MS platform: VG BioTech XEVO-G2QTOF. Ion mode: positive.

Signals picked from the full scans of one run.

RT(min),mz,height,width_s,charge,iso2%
6.88,433.237,1.2e4,9,1,-
6.88,937.509,1.1e4,8,-,-
6.88,532.328,5.8e3,8,1,5
6.88,939.520,2.8e3,6,1,-
6.88,415.225,2.7e3,8,-,-
6.88,957.531,2.7e3,12,-,-
6.88,247.147,9.7e2,8,-,-
6.93,169.086,3.5e4,8,1,3
6.93,283.169,2.7e4,8,1,1
6.93,301.179,1.8e4,8,1,-
6.93,451.247,1.1e4,9,1,-
6.93,1011.489,8.1e3,10,-,-
6.93,265.158,7.7e3,8,1,-
6.93,125.095,5.5e3,8,1,-
6.93,123.080,4.3e3,8,-,-
6.93,1001.996,3.8e3,8,-,-
6.93,758.362,2.4e3,6,-,-
6.93,1013.490,1.7e3,10,1,-
6.93,1012.458,1.4e3,10,1,-
6.93,515.229,1.3e3,10,-,-
6.93,452.260,1.2e3,13,-,-
6.96,504.294,2.7e3,11,1,-
6.96,283.606,1.2e3,14,2,-
6.99,447.216,7.2e3,4,-,-
7.01,267.173,5.7e3,9,1,-
7.01,471.272,2.9e3,5,-,-
7.03,435.251,3.1e3,7,1,-
7.03,995.495,1.1e3,7,1,-
7.03,509.230,1.0e3,4,-,-
7.10,487.275,8.9e2,4,-,-
7.12,487.268,1.2e3,6,-,-
7.16,485.253,1.4e3,6,-,-
7.19,453.263,2.7e3,7,1,-
7.19,171.102,1.4e3,5,-,-
7.24,433.238,4.9e4,5,1,7
7.24,451.249,1.1e4,5,1,-
7.24,415.227,8.8e3,7,1,-
7.24,486.285,7.1e3,7,1,7
7.24,507.215,5.7e3,7,1,-
7.24,954.539,4.6e3,8,1,-
7.24,975.468,3.9e3,4,1,26
7.24,514.318,2.8e3,9,1,-
7.24,281.154,1.2e3,9,1,-
7.24,397.217,1.0e3,7,-,-
7.29,437.269,1.0e3,6,1,-
7.36,283.169,3.0e3,10,1,-
7.36,514.313,1.4e3,8,-,-
7.37,471.280,1.5e3,8,-,-
7.37,499.233,1.2e3,8,1,-
7.37,268.172,8.8e2,8,-,-
7.39,435.252,2.8e4,6,1,4
7.39,311.200,1.1e4,6,1,-
7.39,267.174,9.1e3,6,-,-
7.39,453.262,8.0e3,6,1,-
7.39,293.189,5.8e3,7,1,-
7.39,284.613,1.2e3,7,-,-
7.39,959.549,1.2e3,5,-,-
7.39,417.244,1.2e3,7,-,-
7.39,265.160,1.1e3,11,1,-
7.39,517.243,1.1e3,6,-,-
7.41,471.272,4.4e3,7,1,-
7.41,534.342,1.1e3,7,-,-
7.47,149.023,1.1e3,5,-,-
7.47,177.054,1.0e3,6,-,-
7.54,453.263,2.4e3,5,1,-
7.55,316.284,1.7e3,4,-,-
7.56,532.318,9.0e2,5,1,-
7.59,497.271,6.2e3,7,1,-
7.61,496.274,1.4e3,6,-,-
7.61,717.390,8.9e2,3,-,-
7.66,453.262,1.8e3,5,1,-
7.67,488.301,1.3e3,5,1,-
7.78,451.248,4.7e3,4,1,9
7.78,433.237,1.7e3,5,1,24
7.78,469.257,1.1e3,8,-,-
7.86,318.300,2.1e3,5,-,-
7.90,433.237,1.5e3,5,1,-
7.96,941.543,1.2e4,6,1,17
7.96,453.264,9.5e3,6,1,-
7.96,169.086,8.7e3,6,1,2
7.96,285.185,8.1e3,6,1,-
7.96,267.175,5.2e3,6,-,-
7.96,979.498,4.3e3,6,1,-
7.96,509.230,3.1e3,6,-,-
7.96,488.301,2.4e3,6,-,-
7.96,958.569,1.5e3,6,-,-
7.96,417.246,1.4e3,6,-,-
7.96,986.607,8.8e2,6,1,-
7.98,454.266,1.9e3,8,-,-
7.98,516.331,1.3e3,9,1,-
7.98,296.119,1.2e3,6,2,-
7.98,125.096,1.2e3,6,-,-
7.98,123.080,1.1e3,6,-,-
8.11,183.080,1.1e3,4,1,-
8.13,449.232,5.8e3,5,1,-
8.13,431.221,8.9e2,5,-,-
8.14,467.241,1.4e3,4,-,-
8.17,437.268,4.4e3,5,1,-
8.17,419.256,2.3e3,5,-,-
8.17,472.306,2.2e3,6,1,-
8.19,453.263,4.4e3,6,1,-
8.19,435.253,3.6e3,7,1,-
8.19,265.159,1.4e3,5,1,-
8.19,491.220,1.3e3,8,1,16
8.21,325.237,7.8e3,5,1,-
8.21,233.191,3.3e3,5,1,-
8.21,486.285,2.6e3,6,1,11
8.21,283.169,2.3e3,7,1,-
8.21,470.287,1.9e3,8,-,-
8.21,507.220,9.7e2,8,-,-
8.21,498.320,8.5e2,12,1,-
8.22,514.315,1.3e3,8,-,-
8.22,525.245,1.3e3,5,-,-
8.24,469.276,1.6e3,8,-,-
8.39,367.150,1.7e3,4,2,-
8.39,335.256,1.2e3,8,1,7
8.39,368.149,8.9e2,6,2,-
8.39,353.268,6.3e3,4,1,3
8.39,261.221,1.4e3,4,1,-
8.39,325.237,1.2e3,3,-,-
8.39,497.309,1.2e3,6,-,-
8.39,715.333,9.6e2,3,1,-
8.49,476.277,4.8e3,5,1,5
8.49,417.241,2.2e3,5,1,-
8.50,435.252,1.4e3,5,1,-
8.51,498.321,1.5e3,10,-,-
8.52,518.324,2.3e4,4,1,5
8.54,470.287,1.3e3,6,-,-
8.54,491.219,1.2e3,7,-,-
8.67,469.260,1.3e3,6,-,-
8.70,518.324,2.4e3,5,-,-
9.04,435.252,1.1e3,6,-,-
9.04,498.319,9.1e2,6,-,-
9.10,478.293,9.5e3,5,1,4
9.10,337.274,1.0e3,4,-,-
9.13,520.340,4.1e4,5,1,6
9.13,452.241,9.5e2,5,-,-
9.14,288.635,1.0e3,3,2,-
9.17,286.123,8.6e2,7,2,-
9.19,353.268,1.1e4,5,1,-
9.19,553.278,2.9e3,5,1,11
9.19,261.221,2.6e3,6,1,-
9.19,497.311,1.9e3,6,1,-
9.19,335.258,1.7e3,5,1,-
9.19,532.346,1.5e3,5,1,-
9.32,520.340,5.3e3,5,1,-
9.39,353.268,1.7e3,4,1,-
9.84,496.339,8.6e2,5,1,-
9.90,522.355,3.3e3,4,1,-
9.98,484.343,8.9e2,4,1,-
9.99,477.241,8.5e2,3,1,-
9.99,421.272,1.9e3,4,-,-
10.00,439.284,1.0e3,7,-,-
10.01,484.337,8.5e2,2,-,-
10.03,657.220,1.0e3,4,-,-
10.09,184.985,1.0e3,30,-,-
10.11,149.023,1.1e3,4,1,-
10.23,112.018,2.6e3,89,-,-
10.58,510.417,9.9e2,3,-,-
10.59,475.378,3.8e3,5,1,-
10.59,493.387,2.0e3,5,-,-
10.74,111.020,5.8e3,96,-,-
10.74,184.985,1.1e3,9,-,-
10.82,607.256,1.8e4,4,1,6
10.82,606.249,4.7e3,7,-,-
10.86,758.574,8.6e2,8,1,-
10.92,267.269,5.2e3,8,1,-
10.92,279.232,5.0e3,4,-,-
10.94,431.317,3.2e3,9,-,-
10.96,475.377,1.8e4,6,1,-
10.96,531.344,8.9e3,6,1,13
10.96,431.314,7.1e3,9,1,-
10.96,457.367,5.8e3,6,-,-
10.96,505.291,4.2e3,6,-,-
10.96,283.263,3.8e3,13,1,-
10.96,493.389,3.5e3,7,-,-
10.96,449.325,1.5e3,5,-,-
10.98,669.295,3.3e3,11,-,-
10.98,671.272,2.4e3,6,-,-
10.98,654.260,1.6e3,8,1,-
10.98,536.438,9.5e2,11,-,-
10.98,413.298,9.3e2,11,-,-
11.02,637.266,4.7e4,6,-,-
11.02,636.257,4.3e3,8,-,-
11.04,653.296,7.5e3,12,-,-
11.04,338.340,3.7e3,6,-,-
11.04,273.130,1.3e3,19,-,-
11.04,281.247,1.0e3,15,-,-
11.06,609.270,3.0e4,8,1,-
11.06,608.263,4.1e3,9,-,-
11.06,188.957,3.2e3,30,1,95
11.06,147.931,2.6e3,112,-,-
11.06,101.071,2.2e3,29,-,-
11.08,625.267,5.4e3,13,-,-
11.08,667.274,3.3e3,5,1,-
11.08,256.263,2.2e3,9,-,-
11.08,270.278,1.4e3,5,-,-
11.11,621.270,1.8e5,7,-,-
11.11,620.260,5.4e3,9,-,-
11.11,669.259,1.9e3,7,-,-
11.11,654.258,1.0e3,7,-,-
11.17,1214.523,1.2e3,4,-,-
11.20,593.276,2.7e5,5,-,-
11.20,595.282,2.3e4,5,-,-
11.20,592.267,1.2e4,5,-,-
11.20,624.288,8.1e3,8,1,-
11.20,591.260,6.4e3,5,-,-
11.20,637.264,4.3e3,5,1,-
11.20,641.260,2.4e3,5,-,-
11.20,625.258,1.5e3,16,1,-
11.22,631.231,1.6e3,8,1,18
11.22,271.275,1.1e3,6,-,-
11.24,640.279,1.1e3,13,-,-
11.30,422.302,9.5e2,9,-,-
11.31,531.345,5.4e3,5,-,-
11.31,505.293,3.9e3,5,1,-
11.31,639.282,3.3e3,12,-,-
11.31,338.344,1.9e3,9,1,-
11.34,623.287,3.6e4,12,1,9
11.34,661.242,6.2e3,5,-,-
11.35,525.227,4.5e3,6,-,-
11.35,224.164,9.5e2,26,-,-
11.41,607.291,3.4e5,5,1,8
11.41,606.283,9.1e3,5,-,-
11.41,656.290,1.1e3,8,-,-
11.44,645.247,8.6e3,9,1,15
11.46,637.302,4.2e3,8,-,-
11.48,653.297,1.8e3,6,-,-
11.52,391.284,3.7e3,6,-,-
11.54,897.590,2.1e3,11,-,-
11.54,941.625,1.1e3,13,-,-
11.54,854.571,9.5e2,8,-,-
11.57,721.487,1.9e3,9,1,24
11.57,809.538,1.9e3,14,1,14
11.57,633.436,1.4e3,12,-,-
11.57,490.290,9.0e2,8,2,-
11.59,765.515,2.4e3,8,1,17
11.59,677.460,2.1e3,8,1,21
11.59,853.574,1.7e3,5,-,-
11.59,589.408,1.7e3,7,1,-
11.61,785.460,2.9e3,4,-,-
11.61,545.381,1.7e3,6,-,-
11.62,457.330,9.7e2,7,-,-
11.62,897.571,9.1e2,6,-,-
11.73,525.226,4.3e3,12,1,9
11.83,245.115,1.3e3,30,1,-
11.86,85.076,2.0e3,95,-,-
11.87,813.494,1.7e3,6,1,-
11.98,881.615,9.1e2,2,-,-
12.00,837.573,1.1e3,7,1,-
12.00,705.494,8.4e2,8,1,-
12.01,793.544,1.1e3,8,-,-
12.02,749.518,9.9e2,8,-,-
12.07,149.931,2.3e3,78,-,-
12.09,245.115,1.2e3,46,-,-
12.49,557.095,1.2e3,7,-,-
12.60,144.982,2.2e3,6,-,-
12.60,146.981,1.1e3,7,-,-
12.61,102.128,2.1e3,8,1,-
12.63,104.107,1.4e3,10,1,-
12.72,128.107,2.5e3,8,-,-
12.76,142.122,2.1e3,7,-,-
12.79,223.989,3.5e3,5,-,-
12.79,182.962,2.5e3,7,-,-
12.79,176.091,2.4e3,3,-,-
12.79,130.050,2.0e3,3,-,-
12.79,106.086,1.8e3,3,-,-
12.80,111.020,3.8e4,5,-,-
12.80,184.985,2.1e4,5,1,39
12.80,112.017,1.6e4,5,-,-
12.80,90.506,6.3e3,5,-,-
12.80,139.987,5.9e3,5,-,-
12.80,140.996,4.5e3,5,-,-
12.80,111.521,3.9e3,6,-,-
12.80,113.016,3.1e3,5,-,-
12.80,112.519,2.8e3,4,-,-
12.80,143.958,2.7e3,5,-,-
12.80,91.504,2.6e3,5,-,-
12.80,141.983,2.4e3,5,-,-
12.80,142.990,1.4e3,6,-,-
12.80,156.990,1.4e3,6,-,-
12.80,131.533,1.4e3,6,-,-
12.80,195.993,1.0e3,6,-,-
12.87,126.972,1.1e3,4,-,-
12.87,158.002,9.6e2,15,-,-
12.94,282.911,8.9e2,7,-,-
12.96,241.883,1.2e3,5,-,-
13.02,110.020,3.3e3,14,-,-
13.02,154.990,1.7e3,13,-,-
13.04,113.963,1.8e3,21,-,-
13.04,89.506,1.4e3,15,-,-
13.08,182.985,3.0e3,25,1,-
13.19,186.956,1.4e3,28,1,-
13.22,171.993,9.5e2,26,-,-
13.28,158.961,5.2e3,37,-,-
13.28,130.966,2.5e3,31,-,-
13.29,128.950,1.1e3,31,-,-
13.80,159.968,9.0e2,41,-,-
13.94,118.942,1.7e3,35,-,-
